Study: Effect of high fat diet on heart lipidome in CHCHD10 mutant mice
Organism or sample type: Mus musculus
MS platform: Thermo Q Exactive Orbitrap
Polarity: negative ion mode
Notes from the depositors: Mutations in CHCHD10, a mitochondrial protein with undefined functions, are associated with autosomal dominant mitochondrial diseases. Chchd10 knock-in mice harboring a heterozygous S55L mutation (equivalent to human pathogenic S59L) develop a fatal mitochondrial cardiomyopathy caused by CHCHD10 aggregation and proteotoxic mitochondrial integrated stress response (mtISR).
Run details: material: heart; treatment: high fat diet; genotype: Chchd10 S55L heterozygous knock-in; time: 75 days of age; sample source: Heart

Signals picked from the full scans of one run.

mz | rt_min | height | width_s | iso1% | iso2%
945.6906 | 21.25 | 6.0e4 | 11 | 61 | -
896.6452 | 21.27 | 5.0e5 | 8 | 67 | 26
856.6243 | 21.27 | 1.4e5 | 8 | 60 | -
964.6344 | 21.27 | 7.0e4 | 9 | 80 | 47
998.6421 | 21.29 | 2.0e5 | 12 | 44 | 17
947.6452 | 21.29 | 1.4e5 | 8 | 45 | 17
929.6379 | 21.29 | 1.2e5 | 12 | - | -
920.6269 | 21.29 | 1.0e5 | 12 | 43 | 35
782.6532 | 21.29 | 9.0e4 | 9 | 62 | -
986.7570 | 21.29 | 8.3e4 | 12 | 59 | -
990.6037 | 21.29 | 7.1e4 | 11 | 80 | -
1015.6309 | 21.29 | 5.5e4 | 8 | 47 | -
930.6547 | 21.31 | 4.9e5 | 11 | 50 | 16
981.6529 | 21.31 | 4.6e5 | 11 | 53 | 15
785.6506 | 21.31 | 3.4e5 | 11 | 47 | 12
903.6365 | 21.31 | 2.2e5 | 12 | 57 | 41
1049.6407 | 21.31 | 1.4e5 | 11 | 48 | 21
975.6348 | 21.31 | 1.0e5 | 8 | 60 | -
971.6231 | 21.31 | 8.7e4 | 12 | 56 | 41
1066.6285 | 21.31 | 8.1e4 | 11 | 43 | -
997.6284 | 21.31 | 6.9e4 | 12 | - | -
988.6124 | 21.31 | 5.7e4 | 9 | 55 | -
1055.7357 | 21.31 | 5.6e4 | 12 | 68 | -
969.7369 | 21.31 | 5.1e4 | 9 | - | -
1032.6190 | 21.31 | 4.9e4 | 9 | 77 | -
783.6122 | 21.33 | 1.4e5 | 12 | 31 | -
700.6115 | 21.33 | 7.3e4 | 9 | 51 | -
1165.7682 | 21.35 | 2.0e5 | 18 | 83 | 30
717.6013 | 21.35 | 1.4e5 | 10 | 43 | -
706.5288 | 21.35 | 6.9e4 | 6 | 58 | -
726.6287 | 21.35 | 6.2e4 | 14 | 55 | -
768.5940 | 21.35 | 5.6e4 | 14 | 56 | -
893.6686 | 21.37 | 2.6e5 | 8 | 63 | 21
874.5968 | 21.37 | 2.1e5 | 11 | 48 | -
265.1484 | 21.37 | 1.4e5 | 13 | - | -
769.3537 | 21.37 | 1.0e5 | 6 | - | -
679.5096 | 21.37 | 5.8e4 | 7 | - | -
611.5444 | 21.37 | 5.1e4 | 20 | - | -
627.5327 | 21.39 | 1.5e5 | 11 | - | -
891.5867 | 21.39 | 8.6e4 | 13 | 46 | -
600.8975 | 21.39 | 6.5e4 | 26 | - | -
604.8903 | 21.39 | 5.9e4 | 22 | - | -
888.6329 | 21.39 | 5.3e4 | 8 | - | -
820.6468 | 21.41 | 4.8e5 | 10 | 42 | -
632.8869 | 21.41 | 1.2e5 | 24 | - | -
900.6600 | 21.41 | 6.7e4 | 16 | - | -
713.6068 | 21.41 | 6.3e4 | 7 | 46 | -
754.3584 | 21.41 | 6.2e4 | 10 | 52 | 98
603.8935 | 21.41 | 6.1e4 | 18 | - | -
633.8863 | 21.43 | 1.3e5 | 22 | - | -
780.3744 | 21.43 | 1.2e5 | 8 | 44 | 89
636.8801 | 21.43 | 8.1e4 | 18 | - | -
601.8965 | 21.43 | 6.5e4 | 22 | - | -
410.1623 | 21.43 | 6.0e4 | 20 | - | -
1195.7842 | 21.43 | 4.9e4 | 6 | - | -
361.1638 | 21.43 | 4.9e4 | 33 | - | -
1139.7538 | 21.47 | 7.6e4 | 11 | 63 | -
687.5903 | 21.47 | 5.7e4 | 17 | 60 | -
893.6033 | 21.49 | 7.1e4 | 12 | - | -
898.5833 | 21.49 | 5.0e4 | 48 | - | -
655.5184 | 21.51 | 8.2e4 | 7 | - | -
670.6005 | 21.51 | 6.3e4 | 14 | 45 | -
424.1782 | 21.51 | 5.4e4 | 19 | - | -
1191.7836 | 21.53 | 6.2e5 | 13 | 75 | 31
1018.7428 | 21.53 | 3.8e5 | 9 | 72 | 25
752.5513 | 21.53 | 2.9e5 | 9 | 58 | -
717.4326 | 21.53 | 2.4e5 | 9 | 38 | 75
1213.7649 | 21.53 | 1.3e5 | 13 | 71 | -
786.6031 | 21.53 | 1.1e5 | 11 | 31 | -
876.6133 | 21.53 | 1.1e5 | 9 | 58 | -
727.4621 | 21.53 | 7.5e4 | 12 | 51 | -
1086.7299 | 21.53 | 7.5e4 | 7 | 99 | -
771.4629 | 21.53 | 7.4e4 | 8 | - | -
886.7513 | 21.53 | 6.4e4 | 12 | - | -
760.5952 | 21.53 | 6.3e4 | 9 | 53 | -
757.6252 | 21.53 | 5.6e4 | 7 | - | -
407.1879 | 21.53 | 5.5e4 | 30 | - | -
632.9393 | 21.53 | 5.3e4 | 47 | - | -
807.4396 | 21.53 | 5.3e4 | 6 | - | -
737.4906 | 21.54 | 2.3e5 | 8 | 45 | -
644.5956 | 21.54 | 2.2e5 | 10 | 61 | -
1466.9743 | 21.54 | 2.1e5 | 133 | 25 | -
779.6516 | 21.54 | 1.8e5 | 8 | 51 | -
904.7451 | 21.54 | 1.4e5 | 7 | 59 | -
753.4096 | 21.54 | 1.3e5 | 8 | 48 | 81
918.7610 | 21.54 | 1.1e5 | 6 | 52 | -
836.6166 | 21.54 | 9.4e4 | 9 | 45 | -
932.7748 | 21.54 | 7.6e4 | 6 | 58 | -
1031.7335 | 21.54 | 7.0e4 | 7 | 61 | -
789.5222 | 21.54 | 6.7e4 | 8 | - | -
733.4962 | 21.54 | 5.7e4 | 7 | - | -
739.5726 | 21.54 | 5.4e4 | 7 | - | -
1033.7488 | 21.56 | 4.8e5 | 10 | 73 | 21
790.6343 | 21.56 | 7.2e4 | 8 | - | -
1172.7841 | 21.56 | 5.6e4 | 7 | - | -
970.7914 | 21.56 | 5.5e4 | 6 | - | -
892.5671 | 21.56 | 5.5e4 | 8 | - | -
734.6316 | 21.56 | 5.2e4 | 7 | - | -
805.4789 | 21.56 | 5.0e4 | 9 | - | -
830.6743 | 21.58 | 1.5e5 | 8 | - | -
841.5706 | 21.58 | 1.4e5 | 10 | 47 | -
622.5784 | 21.58 | 1.1e5 | 9 | - | -
819.5882 | 21.58 | 6.9e4 | 8 | - | -
769.4647 | 21.58 | 6.7e4 | 9 | - | -
1350.1664 | 21.58 | 6.5e4 | 9 | 95 | -
824.5806 | 21.60 | 2.5e5 | 9 | 47 | -
798.5647 | 21.60 | 1.9e5 | 9 | 52 | -
815.5541 | 21.60 | 1.4e5 | 8 | 36 | -
930.7598 | 21.60 | 7.2e4 | 6 | - | -
905.6599 | 21.60 | 5.6e4 | 8 | 87 | -
1376.1812 | 21.60 | 5.5e4 | 8 | 67 | -
888.6712 | 21.62 | 4.8e5 | 12 | 56 | 15
618.5814 | 21.62 | 4.6e5 | 9 | 53 | 14
885.7073 | 21.62 | 2.7e5 | 12 | 59 | 16
848.6953 | 21.62 | 1.9e5 | 8 | - | -
938.6867 | 21.62 | 1.7e5 | 11 | 60 | 29
1217.7991 | 21.62 | 1.7e5 | 24 | 87 | -
743.4482 | 21.62 | 1.3e5 | 7 | 68 | 63
763.5068 | 21.62 | 1.2e5 | 11 | 49 | -
864.6648 | 21.62 | 1.2e5 | 13 | 48 | -
781.4234 | 21.62 | 8.5e4 | 6 | - | -
623.5781 | 21.62 | 7.9e4 | 7 | - | -
720.3716 | 21.62 | 7.7e4 | 7 | - | -
1171.7812 | 21.62 | 6.6e4 | 8 | - | -
879.6462 | 21.62 | 5.5e4 | 8 | - | -
665.6515 | 21.62 | 5.4e4 | 6 | - | -
872.6400 | 21.64 | 3.1e5 | 13 | 67 | -
753.4791 | 21.64 | 6.5e4 | 9 | - | -
944.7739 | 21.64 | 6.3e4 | 8 | 87 | -
874.7006 | 21.66 | 4.1e5 | 8 | 54 | -
910.6618 | 21.66 | 1.5e5 | 7 | - | -
805.6702 | 21.66 | 1.3e5 | 11 | 54 | -
891.6858 | 21.66 | 1.1e5 | 12 | 46 | -
818.6270 | 21.66 | 7.4e4 | 9 | - | -
912.7683 | 21.66 | 5.1e4 | 9 | - | -
1007.7333 | 21.68 | 3.9e5 | 9 | 69 | 22
812.6182 | 21.68 | 5.1e4 | 11 | - | -
799.6648 | 21.70 | 5.1e5 | 11 | 56 | 18
749.5889 | 21.70 | 4.2e5 | 8 | 53 | 14
917.6513 | 21.70 | 3.0e5 | 12 | 73 | 48
943.6528 | 21.70 | 2.0e5 | 11 | - | -
911.6620 | 21.70 | 1.7e5 | 9 | 54 | -
989.6507 | 21.70 | 1.3e5 | 8 | 58 | -
874.6324 | 21.70 | 9.2e4 | 8 | 49 | -
1046.6323 | 21.70 | 8.8e4 | 13 | 84 | -
1011.6399 | 21.70 | 8.3e4 | 12 | - | -
214.9259 | 21.70 | 6.8e4 | 9 | - | -
1068.7580 | 21.70 | 6.3e4 | 11 | - | -
1076.7720 | 21.70 | 6.0e4 | 6 | - | -
1057.6373 | 21.70 | 5.6e4 | 12 | 85 | -
1131.6422 | 21.70 | 5.0e4 | 9 | - | -
995.6676 | 21.72 | 5.8e5 | 12 | 53 | 21
782.6078 | 21.72 | 3.6e5 | 19 | 51 | -
961.6597 | 21.72 | 2.9e5 | 14 | 50 | 19
1012.6574 | 21.72 | 2.8e5 | 12 | 56 | -
934.6407 | 21.72 | 1.9e5 | 12 | 50 | 40
1147.7813 | 21.72 | 1.5e5 | 9 | 86 | -
1063.6561 | 21.72 | 1.4e5 | 12 | 58 | 21
1000.7714 | 21.72 | 1.4e5 | 11 | 64 | 21
1004.6184 | 21.72 | 1.3e5 | 9 | 73 | -
826.5952 | 21.72 | 9.7e4 | 11 | - | -
1080.6435 | 21.72 | 9.6e4 | 13 | 59 | -
1029.6472 | 21.72 | 8.2e4 | 13 | 59 | -
1072.7601 | 21.72 | 6.9e4 | 8 | 89 | -
902.6972 | 21.72 | 6.1e4 | 12 | - | -
686.5778 | 21.72 | 5.6e4 | 9 | - | -
1007.6205 | 21.72 | 5.5e4 | 9 | 62 | -
973.6728 | 21.72 | 5.4e4 | 11 | 91 | -
903.7187 | 21.72 | 5.0e4 | 9 | - | -
985.6378 | 21.74 | 1.1e5 | 12 | 70 | 50
1002.6288 | 21.74 | 8.5e4 | 13 | 44 | -
843.5890 | 21.74 | 5.9e4 | 11 | - | -
1006.6354 | 21.74 | 5.0e4 | 7 | - | -
1463.9606 | 21.76 | 5.2e4 | 14 | 78 | -
914.6883 | 21.78 | 3.6e5 | 10 | 57 | 18
1052.7712 | 21.78 | 1.0e5 | 11 | 86 | -
1058.7529 | 21.78 | 8.3e4 | 10 | - | -
872.6854 | 21.80 | 1.8e5 | 10 | 56 | -
727.6222 | 21.82 | 5.7e5 | 8 | 49 | 13
700.6030 | 21.82 | 2.0e5 | 8 | - | -
826.6358 | 21.82 | 1.4e5 | 8 | - | -
778.6156 | 21.82 | 6.2e4 | 27 | 42 | -
784.6235 | 21.84 | 1.6e5 | 16 | 49 | 13
1057.7503 | 21.84 | 1.1e5 | 10 | - | -
640.5903 | 21.86 | 5.4e5 | 8 | 42 | 10
657.5813 | 21.86 | 4.2e5 | 8 | 44 | 11
701.6063 | 21.88 | 5.1e5 | 12 | 44 | 14
800.6196 | 21.88 | 3.6e5 | 10 | 54 | 13
771.6433 | 21.88 | 1.2e5 | 20 | 49 | -
1083.7649 | 21.88 | 7.5e4 | 11 | 72 | -
774.6024 | 21.88 | 6.5e4 | 8 | 55 | -
765.6264 | 21.88 | 5.3e4 | 12 | 52 | -
631.5665 | 21.88 | 5.3e4 | 7 | - | -
684.6164 | 21.90 | 4.9e5 | 11 | 50 | 12
850.6348 | 21.90 | 2.8e5 | 10 | 49 | 16
674.5874 | 21.90 | 1.7e5 | 11 | 42 | 34
984.7413 | 21.90 | 6.1e4 | 19 | 61 | -
704.6217 | 21.92 | 2.2e5 | 8 | 47 | 13
721.6121 | 21.92 | 1.7e5 | 10 | 47 | -
694.5929 | 21.92 | 5.4e4 | 8 | - | -
